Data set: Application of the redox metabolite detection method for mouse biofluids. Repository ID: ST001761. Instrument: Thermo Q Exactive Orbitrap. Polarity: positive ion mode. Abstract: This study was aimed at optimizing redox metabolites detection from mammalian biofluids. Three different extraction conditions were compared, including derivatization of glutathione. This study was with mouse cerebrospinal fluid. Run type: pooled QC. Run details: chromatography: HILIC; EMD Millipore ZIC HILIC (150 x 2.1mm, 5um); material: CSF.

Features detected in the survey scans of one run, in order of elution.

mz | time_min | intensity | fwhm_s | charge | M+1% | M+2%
370.147 | 0.12 | 2.9e4 | 9 | - | - | -
892.830 | 0.14 | 3.5e4 | 18 | - | - | -
142.086 | 0.19 | 3.2e4 | 7 | - | - | -
380.241 | 0.22 | 3.8e4 | 20 | - | - | -
170.165 | 0.22 | 3.6e4 | 14 | - | - | -
118.068 | 0.22 | 3.3e4 | 41 | - | - | -
221.139 | 0.22 | 2.6e4 | 7 | - | - | -
577.413 | 0.24 | 4.0e4 | 6 | - | - | -
206.067 | 0.24 | 4.0e4 | 127 | - | - | -
825.771 | 0.24 | 3.7e4 | 11 | - | - | -
74.060 | 0.24 | 3.1e4 | 33 | - | - | -
127.087 | 0.24 | 2.4e4 | 11 | - | - | -
737.544 | 0.27 | 3.8e4 | 13 | - | - | -
168.151 | 0.27 | 3.6e4 | 12 | - | - | -
682.595 | 0.27 | 2.8e4 | 15 | - | - | -
792.705 | 0.29 | 3.7e4 | 32 | - | - | -
122.060 | 0.29 | 2.9e4 | 12 | - | - | -
357.282 | 0.32 | 3.6e4 | 33 | - | - | -
293.174 | 0.32 | 3.2e4 | 12 | - | - | -
685.615 | 0.34 | 3.9e4 | 45 | - | - | -
168.123 | 0.34 | 3.6e4 | 12 | - | - | -
780.705 | 0.34 | 3.2e4 | 14 | - | - | -
616.477 | 0.34 | 3.1e4 | 11 | - | - | -
657.585 | 0.34 | 2.7e4 | 11 | - | - | -
138.091 | 0.37 | 3.9e4 | 95 | - | - | -
220.177 | 0.37 | 3.2e4 | 35 | - | - | -
127.112 | 0.37 | 2.7e4 | 12 | - | - | -
155.047 | 0.39 | 3.5e4 | 12 | - | - | -
273.253 | 0.39 | 3.3e4 | 8 | - | - | -
172.097 | 0.39 | 3.1e4 | 20 | - | - | -
450.369 | 0.39 | 2.9e4 | 11 | - | - | -
863.786 | 0.42 | 3.6e4 | 36 | - | - | -
287.221 | 0.42 | 3.5e4 | 39 | - | - | -
102.055 | 0.42 | 3.4e4 | 32 | - | - | -
370.147 | 0.42 | 3.0e4 | 14 | - | - | -
644.509 | 0.44 | 2.9e4 | 17 | - | - | -
759.220 | 0.44 | 2.6e4 | 12 | - | - | -
264.253 | 0.47 | 3.2e4 | 35 | - | - | -
478.388 | 0.47 | 3.2e4 | 8 | - | - | -
279.180 | 0.49 | 3.5e4 | 15 | - | - | -
217.107 | 0.49 | 3.2e4 | 29 | - | - | -
665.465 | 0.49 | 3.2e4 | 30 | - | - | -
275.164 | 0.49 | 3.1e4 | 42 | - | - | -
221.138 | 0.49 | 2.4e4 | 14 | - | - | -
221.074 | 0.52 | 3.6e4 | 48 | - | - | -
200.201 | 0.52 | 3.5e4 | 29 | - | - | -
685.201 | 0.52 | 3.4e4 | 17 | - | - | -
400.305 | 0.54 | 3.7e4 | 9 | - | - | -
682.596 | 0.54 | 3.6e4 | 36 | - | - | -
278.268 | 0.54 | 3.3e4 | 17 | - | - | -
169.086 | 0.54 | 3.1e4 | 15 | - | - | -
713.647 | 0.54 | 3.1e4 | 11 | - | - | -
285.200 | 0.54 | 3.0e4 | 11 | - | - | -
322.910 | 0.57 | 3.9e4 | 29 | - | - | -
305.171 | 0.57 | 3.7e4 | 39 | - | - | -
185.117 | 0.57 | 3.4e4 | 23 | - | - | -
304.204 | 0.57 | 3.3e4 | 15 | - | - | -
782.720 | 0.57 | 3.2e4 | 11 | - | - | -
428.337 | 0.57 | 3.0e4 | 41 | - | - | -
151.012 | 0.57 | 2.9e4 | 17 | - | - | -
134.118 | 0.57 | 2.5e4 | 18 | - | - | -
616.477 | 0.59 | 3.6e4 | 27 | - | - | -
150.128 | 0.59 | 3.4e4 | 15 | - | - | -
238.200 | 0.59 | 3.0e4 | 33 | - | - | -
853.801 | 0.62 | 3.5e4 | 44 | - | - | -
621.439 | 0.62 | 3.4e4 | 54 | - | - | -
143.107 | 0.62 | 3.3e4 | 81 | - | - | -
118.086 | 0.62 | 3.2e4 | 15 | - | - | -
127.087 | 0.62 | 3.1e4 | 56 | - | - | -
211.169 | 0.62 | 2.9e4 | 18 | - | - | -
124.039 | 0.64 | 3.0e4 | 29 | - | - | -
654.565 | 0.67 | 3.1e4 | 27 | - | - | -
189.148 | 0.67 | 2.4e4 | 12 | - | - | -
118.065 | 0.69 | 2.6e4 | 14 | - | - | -
958.876 | 0.72 | 3.8e4 | 54 | - | - | -
835.755 | 0.72 | 2.9e4 | 50 | - | - | -
317.149 | 0.72 | 2.9e4 | 29 | - | - | -
752.513 | 0.74 | 3.2e4 | 15 | - | - | -
136.112 | 0.74 | 2.8e4 | 35 | - | - | -
574.494 | 0.77 | 3.1e4 | 18 | - | - | -
144.065 | 0.77 | 2.8e4 | 41 | - | - | -
294.122 | 0.77 | 2.6e4 | 21 | - | - | -
135.080 | 0.77 | 2.5e4 | 33 | - | - | -
384.310 | 0.77 | 2.4e4 | 9 | - | - | -
223.063 | 0.79 | 3.0e4 | 14 | - | - | -
839.786 | 0.82 | 3.2e4 | 11 | - | - | -
191.128 | 0.82 | 2.7e4 | 17 | - | - | -
344.892 | 0.82 | 2.6e4 | 24 | - | - | -
392.167 | 0.84 | 3.5e4 | 26 | - | - | -
251.070 | 0.84 | 3.5e4 | 53 | - | - | -
74.106 | 0.84 | 3.2e4 | 17 | - | - | -
112.076 | 0.89 | 3.9e4 | 42 | - | - | -
139.075 | 0.89 | 3.1e4 | 20 | - | - | -
173.119 | 0.89 | 2.9e4 | 26 | - | - | -
422.337 | 0.89 | 2.9e4 | 14 | - | - | -
588.446 | 0.89 | 2.5e4 | 12 | - | - | -
185.117 | 0.89 | 2.4e4 | 11 | - | - | -
410.186 | 0.92 | 3.7e4 | 50 | - | - | -
207.017 | 0.92 | 3.2e4 | 21 | - | - | -
369.351 | 0.92 | 2.8e4 | 18 | - | - | -
180.159 | 0.92 | 2.8e4 | 18 | - | - | -
181.122 | 0.92 | 2.7e4 | 12 | - | - | -
294.263 | 0.92 | 2.5e4 | 29 | - | - | -
170.154 | 0.92 | 2.2e4 | 12 | - | - | -
293.196 | 0.94 | 3.0e4 | 21 | - | - | -
122.060 | 0.94 | 2.8e4 | 69 | - | - | -
417.376 | 0.94 | 2.6e4 | 11 | - | - | -
142.086 | 0.94 | 2.4e4 | 9 | - | - | -
355.285 | 0.97 | 2.9e4 | 33 | - | - | -
137.107 | 0.99 | 3.2e4 | 20 | - | - | -
161.165 | 0.99 | 3.1e4 | 14 | - | - | -
150.128 | 1.02 | 3.4e4 | 41 | - | - | -
226.097 | 1.02 | 3.4e4 | 11 | - | - | -
806.721 | 1.02 | 3.4e4 | 72 | - | - | -
685.202 | 1.02 | 2.9e4 | 18 | - | - | -
229.086 | 1.02 | 2.6e4 | 8 | - | - | -
888.800 | 1.02 | 2.0e4 | 12 | - | - | -
220.182 | 1.04 | 3.1e4 | 69 | - | - | -
152.118 | 1.04 | 2.8e4 | 9 | - | - | -
287.221 | 1.04 | 2.7e4 | 21 | - | - | -
384.310 | 1.04 | 2.5e4 | 30 | - | - | -
153.102 | 1.04 | 2.5e4 | 14 | - | - | -
792.705 | 1.07 | 3.7e4 | 101 | - | - | -
172.097 | 1.07 | 3.2e4 | 24 | - | - | -
127.123 | 1.09 | 4.0e4 | 18 | - | - | -
169.086 | 1.09 | 2.7e4 | 23 | - | - | -
159.100 | 1.12 | 2.9e4 | 9 | - | - | -
461.273 | 1.12 | 2.5e4 | 9 | - | - | -
892.829 | 1.14 | 3.9e4 | 116 | - | - | -
362.209 | 1.14 | 2.4e4 | 9 | - | - | -
138.103 | 1.17 | 3.3e4 | 59 | - | - | -
111.055 | 1.17 | 3.2e4 | 20 | - | - | -
284.294 | 1.17 | 2.6e4 | 8 | - | - | -
445.332 | 1.17 | 2.3e4 | 20 | - | - | -
370.147 | 1.17 | 2.2e4 | 12 | - | - | -
405.299 | 1.19 | 3.9e4 | 173 | - | - | -
853.801 | 1.19 | 3.5e4 | 24 | - | - | -
863.786 | 1.19 | 3.4e4 | 130 | - | - | -
164.067 | 1.19 | 2.8e4 | 59 | - | - | -
239.128 | 1.19 | 2.6e4 | 18 | - | - | -
224.185 | 1.19 | 2.5e4 | 41 | - | - | -
221.074 | 1.19 | 2.1e4 | 11 | - | - | -
118.068 | 1.22 | 3.7e4 | 38 | - | - | -
337.296 | 1.22 | 3.4e4 | 47 | - | - | -
217.107 | 1.22 | 3.2e4 | 45 | - | - | -
180.159 | 1.22 | 2.6e4 | 8 | - | - | -
427.213 | 1.22 | 2.5e4 | 14 | - | - | -
120.089 | 1.22 | 2.2e4 | 17 | - | - | -
197.154 | 1.22 | 2.1e4 | 15 | - | - | -
96.044 | 1.22 | 2.1e4 | 18 | - | - | -
208.191 | 1.24 | 3.7e4 | 74 | - | - | -
165.113 | 1.24 | 3.0e4 | 12 | - | - | -
305.171 | 1.24 | 2.4e4 | 12 | - | - | -
629.553 | 1.27 | 3.4e4 | 36 | - | - | -
780.705 | 1.27 | 3.2e4 | 36 | - | - | -
240.142 | 1.27 | 2.9e4 | 33 | - | - | -
251.070 | 1.27 | 2.9e4 | 50 | - | - | -
521.439 | 1.27 | 2.8e4 | 9 | - | - | -
118.086 | 1.27 | 2.7e4 | 26 | - | - | -
682.596 | 1.27 | 2.5e4 | 21 | - | - | -
127.075 | 1.27 | 2.4e4 | 18 | - | - | -
115.075 | 1.29 | 2.8e4 | 26 | - | - | -
154.134 | 1.29 | 2.7e4 | 27 | - | - | -
220.177 | 1.29 | 2.4e4 | 27 | - | - | -
249.206 | 1.29 | 2.2e4 | 9 | - | - | -
665.465 | 1.32 | 2.9e4 | 12 | - | - | -
111.117 | 1.32 | 2.4e4 | 18 | - | - | -
142.086 | 1.32 | 2.4e4 | 15 | - | - | -
872.767 | 1.32 | 2.2e4 | 8 | - | - | -
389.397 | 1.32 | 2.1e4 | 9 | - | - | -
400.305 | 1.34 | 3.6e4 | 59 | - | - | -
109.076 | 1.34 | 3.1e4 | 11 | - | - | -
480.234 | 1.34 | 2.9e4 | 8 | - | - | -
127.123 | 1.34 | 2.6e4 | 32 | - | - | -
588.446 | 1.34 | 2.4e4 | 12 | - | - | -
151.012 | 1.34 | 2.1e4 | 32 | - | - | -
235.154 | 1.37 | 3.2e4 | 15 | - | - | -
520.485 | 1.37 | 2.7e4 | 18 | - | - | -
123.080 | 1.37 | 2.6e4 | 36 | - | - | -
360.310 | 1.37 | 2.5e4 | 14 | - | - | -
392.373 | 1.39 | 2.8e4 | 33 | - | - | -
148.060 | 1.39 | 2.4e4 | 9 | - | - | -
560.415 | 1.42 | 2.5e4 | 12 | - | - | -
274.910 | 1.44 | 3.6e4 | 75 | - | - | -
738.659 | 1.44 | 3.3e4 | 45 | - | - | -
250.891 | 1.44 | 2.8e4 | 18 | - | - | -
891.817 | 1.44 | 2.7e4 | 9 | - | - | -
378.260 | 1.44 | 2.5e4 | 20 | - | - | -
226.097 | 1.44 | 2.5e4 | 23 | - | - | -
489.304 | 1.47 | 3.9e4 | 29 | - | - | -
759.220 | 1.47 | 3.5e4 | 23 | - | - | -
322.910 | 1.47 | 3.3e4 | 41 | - | - | -
238.099 | 1.47 | 3.3e4 | 38 | - | - | -
200.201 | 1.47 | 3.0e4 | 35 | - | - | -
362.369 | 1.47 | 2.8e4 | 6 | - | - | -
98.096 | 1.47 | 2.4e4 | 15 | - | - | -
165.113 | 1.50 | 2.9e4 | 35 | - | - | -
139.087 | 1.50 | 2.6e4 | 14 | - | - | -
450.369 | 1.50 | 2.4e4 | 15 | - | - | -
312.228 | 1.52 | 3.2e4 | 33 | - | - | -
